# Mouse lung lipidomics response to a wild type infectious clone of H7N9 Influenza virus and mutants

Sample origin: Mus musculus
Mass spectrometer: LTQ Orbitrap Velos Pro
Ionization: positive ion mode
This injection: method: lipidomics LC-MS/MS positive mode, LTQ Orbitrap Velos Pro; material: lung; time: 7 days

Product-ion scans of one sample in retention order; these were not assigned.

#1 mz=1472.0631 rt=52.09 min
strong (>30%): 664.476 714.615 740.724 758.831 810.754 1454.149
medium (5-30%): 496.216 639.472 662.493 678.631 689.607 690.330 702.702 704.679 728.478 732.785 746.665 754.592 766.708 775.593 782.756 824.977 843.751 863.549 915.739 950.105 958.750 965.602 975.055 1000.369 1118.083 1284.319 1412.958 1426.255 1429.179 1438.146

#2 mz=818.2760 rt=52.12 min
strong (>30%): 281.026 371.071 429.084 503.143 676.591 741.253 755.284
medium (5-30%): 184.009 267.017 340.985 355.070 445.094 502.531 519.186 677.644 740.512 758.596 800.599
weak (<5%): 237.134 249.041 297.152 371.976 415.156 430.055 504.048 593.170 631.671 633.690 649.642 675.705 724.909 739.085 742.333 759.677 782.603 799.722

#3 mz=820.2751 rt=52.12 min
strong (>30%): 184.067 431.153 503.118 504.164 505.155 743.190 757.358 761.588
medium (5-30%): 185.125 281.066 282.069 283.091 341.125 342.076 355.141 356.172 357.180 371.134 372.130 373.179 429.107 430.195 445.154 446.161 447.159 520.363 521.247 636.793 742.100 756.670 760.609 785.118 801.921 802.642
weak (<5%): 519.381 678.667

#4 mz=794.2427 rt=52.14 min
strong (>30%): 184.017 505.114 507.110 745.174 759.220
medium (5-30%): 184.929 280.974 282.141 283.030 357.070 372.145 373.078 375.133 430.112 431.076 432.146 433.130 446.229 447.177 448.111 449.110 503.214 504.106 506.113 521.250 523.232 650.624 651.657 652.547 653.606 729.182 743.130 744.358
weak (<5%): 356.118 359.103 758.411

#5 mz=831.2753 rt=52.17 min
strong (>30%): 146.982 184.073 647.500
medium (5-30%): 339.289 625.518 648.505 771.492
weak (<5%): 95.086 203.179 467.253 489.238 515.253 626.523 772.495

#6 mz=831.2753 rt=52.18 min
strong (>30%): 771.628 772.543
medium (5-30%): 647.628 648.597
weak (<5%): 184.034 773.400

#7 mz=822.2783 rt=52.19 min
strong (>30%): 184.039 505.146 506.200 507.216 745.186 762.595 763.568 803.651 804.668
medium (5-30%): 184.999 198.088 281.110 282.017 283.018 343.101 355.148 357.110 372.113 373.129 374.239 430.262 431.129 432.164 433.144 447.205 448.148 449.149 503.258 504.210 638.661 639.560 681.651 744.254 758.415 759.262 761.659

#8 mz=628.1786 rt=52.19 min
strong (>30%): 237.079 239.076
medium (5-30%): 238.080
weak (<5%): 91.054 95.086 105.070 119.086 184.073 223.063 225.059 311.098 313.098 341.305 355.070 357.066

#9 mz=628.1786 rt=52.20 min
strong (>30%): 237.062 238.057 239.089 341.312
medium (5-30%): 311.109 312.091 313.111 342.331 579.163 611.017
weak (<5%): 207.087 269.276 343.323 357.195 596.184 609.718

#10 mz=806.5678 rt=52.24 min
strong (>30%): 183.965
medium (5-30%): 746.539 747.519
weak (<5%): 550.448 621.432 622.579 623.598 665.509 745.685 788.585

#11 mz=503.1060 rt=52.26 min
strong (>30%): 149.045 281.051 299.061 344.976
medium (5-30%): 125.000 147.065 163.015 167.055 221.084 239.095 264.268 283.030 326.965 341.016 359.028
weak (<5%): 93.070 181.026 184.073 225.043 265.020 280.260 324.985 415.035 443.255

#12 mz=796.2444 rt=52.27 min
strong (>30%): 184.073
medium (5-30%): 162.955 185.076 186.077 613.479
weak (<5%): 98.984 124.999 146.982 198.088 361.161 403.928 548.088 575.509 577.903 587.770 606.480 612.496 642.939 737.464

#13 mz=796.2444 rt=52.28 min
strong (>30%): 737.514 747.056 796.236
medium (5-30%): 184.001 433.068 505.109 506.101 507.107 508.105 509.207 736.510 761.245
weak (<5%): 198.064 283.058 283.995 285.087 357.110 358.034 359.071 361.240 374.056 431.180 432.091 434.161 447.212 449.174 523.144 524.144 525.110 613.576 654.612 655.692 731.318 745.410 753.537 778.516

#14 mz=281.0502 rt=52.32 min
strong (>30%): 245.143 263.213
medium (5-30%): 99.098 133.147 162.871 174.109 179.207 205.084 207.179 210.752 219.268 221.221 223.162 225.192 235.190 239.273 264.117 265.030
weak (<5%): 87.039 97.103 111.075 119.018 123.016 125.126 127.036 151.118 164.897 168.900 187.189 193.237 197.232 237.209 246.193 249.014 255.034 266.036

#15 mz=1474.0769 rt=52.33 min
strong (>30%): 666.472 716.608 732.672 742.817 754.646 758.750 768.666 1415.339
medium (5-30%): 460.452 476.367 571.765 651.350 683.571 705.772 706.684 720.776 730.611 734.889 772.543 780.710 782.786 808.550 809.837 827.785 832.863 844.098 889.933 899.712 925.476 941.802 967.034 1222.099 1351.066 1360.552 1413.741 1456.267

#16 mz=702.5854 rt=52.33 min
strong (>30%): 184.073
medium (5-30%): 135.954 166.911 245.013 281.050 284.293 314.804 334.149 511.586 522.526
weak (<5%): 93.869

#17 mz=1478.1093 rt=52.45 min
strong (>30%): 720.610 758.620
medium (5-30%): 734.670 759.406 772.663 941.762 1419.179
weak (<5%): 721.537 805.729 843.840 903.694

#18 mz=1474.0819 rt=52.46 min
strong (>30%): 184.073
medium (5-30%): 100.050 108.942 119.865 125.000 202.864 247.151 310.793 364.806 377.722 407.703 583.248 753.659 777.041 781.111 912.118 1052.591 1090.599 1092.284 1155.627 1188.825 1191.429 1298.291 1317.129 1389.821 1458.317

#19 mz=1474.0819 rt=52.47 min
strong (>30%): 717.728 718.706 758.695 759.777 941.796 942.722
medium (5-30%): 706.587 716.701 719.623 720.825 722.604 731.662 732.754 743.762 744.786 754.628 755.594 756.661 760.712 772.696 773.755 782.792 797.304 798.733 809.758 903.928 1123.458 1417.023 1459.080
weak (<5%): 694.594 699.702 733.525 742.637 901.714 954.210 1415.061

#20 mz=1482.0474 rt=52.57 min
strong (>30%): 721.647 722.530 723.664 759.733 760.627 761.617
medium (5-30%): 575.505 625.682 720.580 724.716 732.520 734.580 735.811 736.740 737.716 742.672 750.769 758.700 762.563 766.674 773.748 774.722 775.672 776.606 845.179 882.840 904.121 943.678 1423.086
weak (<5%): 659.415 725.449 772.625 945.921 1331.480 1409.339 1424.426

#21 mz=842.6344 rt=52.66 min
strong (>30%): 184.029 657.662 701.636 784.667
medium (5-30%): 655.655 656.675 783.646 824.662
weak (<5%): 572.391 586.478 658.496 659.537 781.619 782.656 785.647 823.726

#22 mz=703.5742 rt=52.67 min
strong (>30%): 184.017
medium (5-30%): 184.999 686.630
weak (<5%): 448.313 563.587

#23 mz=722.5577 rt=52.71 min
strong (>30%): 184.073
medium (5-30%): 185.077 186.077
weak (<5%): 125.000 146.982

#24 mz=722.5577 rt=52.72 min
strong (>30%): 184.051
medium (5-30%): 185.023 186.012 362.230 598.569
weak (<5%): 359.378 364.330 704.512

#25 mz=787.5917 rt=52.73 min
strong (>30%): 184.073 185.077
medium (5-30%): 186.077
weak (<5%): 125.000 187.081 787.595

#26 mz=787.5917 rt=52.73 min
strong (>30%): 184.002 184.983
medium (5-30%): 186.004 728.613 744.598
weak (<5%): 187.021 524.431 604.626 645.470 646.532 663.526 743.539 769.629 770.651 787.582

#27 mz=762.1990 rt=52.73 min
strong (>30%): 184.073 185.077
medium (5-30%): 186.077
weak (<5%): 104.107 120.966 125.000 164.008 187.081 355.068 357.069 599.499 621.484

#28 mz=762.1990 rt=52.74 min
strong (>30%): 184.012 184.989 185.973
medium (5-30%): 266.951 355.026 356.050 357.029 371.146 372.086 373.060 429.065 430.173 431.090 445.153 446.138 447.123 621.516 719.605
weak (<5%): 186.973 187.860 267.987 268.907 281.059 341.091 342.099 343.082 373.968 375.066 503.284 522.326 523.388 577.512 639.619 719.004 744.708

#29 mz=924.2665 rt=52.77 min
strong (>30%): 429.122 889.230
medium (5-30%): 355.099 371.154 445.206 519.107 651.226 887.981
weak (<5%): 207.026 248.845 267.038 268.986 281.199 323.367 342.366 355.930 427.815 503.162 600.819 603.815 642.435 652.372 661.602 668.266 740.144 778.876 817.411 864.461 873.217 890.606

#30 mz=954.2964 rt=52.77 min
strong (>30%): 341.069 355.107 356.091 429.113 430.145 431.059 445.147 891.088
medium (5-30%): 250.879 265.016 267.112 268.014 268.937 280.976 325.040 326.288 326.962 342.037 357.162 371.183 372.079 373.124 387.337 446.213 447.201 503.084 505.132 521.210 593.503 612.691 651.145 669.200 875.135 895.714
weak (<5%): 223.258 518.846

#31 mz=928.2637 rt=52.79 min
strong (>30%): 893.178
medium (5-30%): 357.111 358.183 373.165 429.100 431.157 891.690
weak (<5%): 266.997 309.282 340.901 343.132 353.014 354.096 355.011 356.185 359.154 371.168 372.223 374.983 430.169 432.176 433.164 520.276 526.565 662.632 666.500 683.624 701.367 788.535 821.719 868.927 875.929 876.856 890.212 894.127 910.833

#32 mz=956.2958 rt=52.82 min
strong (>30%): 355.208 357.275 372.174 430.262 431.148 433.224 521.276 893.443
medium (5-30%): 207.046 221.167 281.197 283.097 327.099 341.039 342.031 343.867 345.118 358.117 373.175 374.257 375.086 429.199 432.331 446.455 447.254 448.220 449.133 520.173 580.303 653.162 654.278 767.703 792.845 892.092 895.835 938.593

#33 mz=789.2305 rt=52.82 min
strong (>30%): 164.008 184.073 647.500 648.504
medium (5-30%): 120.966 185.077 186.078 187.081 339.287 625.517 626.523 745.477 746.480
weak (<5%): 124.999 145.998 175.215 192.011 199.823 284.153 292.990 433.224 441.235 463.220 465.795 665.509

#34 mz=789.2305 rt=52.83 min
strong (>30%): 603.585 647.528 648.544 745.513 746.524
medium (5-30%): 184.027 185.013 186.018 604.578 665.639
weak (<5%): 163.904 187.112 267.042 355.050 356.054 371.098 372.082 429.067 430.098 445.143 446.122 463.385 506.445 625.624 666.624 729.500 730.606 747.317 770.641 771.579

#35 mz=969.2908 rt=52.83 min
strong (>30%): 356.159 425.379 445.777 553.026 712.558 785.864 800.550 887.773 937.448 938.535 950.747 953.248
medium (5-30%): 346.128 473.006 523.047 731.445 741.549 784.636 807.645

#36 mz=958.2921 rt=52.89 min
strong (>30%): 357.104 358.121 431.189 432.197 433.191 895.305
medium (5-30%): 222.895 224.042 271.034 284.046 284.965 342.076 343.036 344.020 355.145 356.111 359.233 360.129 372.265 373.164 374.206 429.227 430.109 434.139 445.465 447.242 449.296 450.349 451.994 505.163 520.618 522.492 597.459 656.801 798.697 939.857

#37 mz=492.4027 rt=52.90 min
strong (>30%): 149.023 184.073 403.982
medium (5-30%): 104.112 116.982 149.045 151.042 163.039 199.077 203.829 221.759 402.985 420.467 421.995 424.743 429.153 476.498 492.407

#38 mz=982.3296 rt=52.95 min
strong (>30%): 355.282 964.633
medium (5-30%): 221.027 250.021 258.981 267.137 280.959 282.939 356.030 370.128 371.069 392.407 399.190 445.223 445.871 503.350 546.134 572.539 592.148 603.293 621.209 660.617 715.068 759.971 761.640 773.642 778.849 807.965 817.138 864.641 919.208 922.407 923.176 947.324 949.355 950.274

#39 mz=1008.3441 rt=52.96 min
strong (>30%): 355.286 687.661 847.953 880.789 920.142 950.950 961.843 990.838
medium (5-30%): 316.750 342.056 351.269 406.337 447.115 485.427 537.625 586.749 647.645 658.608 697.083 706.668 713.712 779.589 780.756 782.514 785.745 825.670 850.689 852.371 865.798 877.436 896.759 934.529 947.697 948.904 949.801 972.254

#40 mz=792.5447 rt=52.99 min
strong (>30%): 184.073
medium (5-30%): 185.077 651.533
weak (<5%): 95.085 125.000 186.077
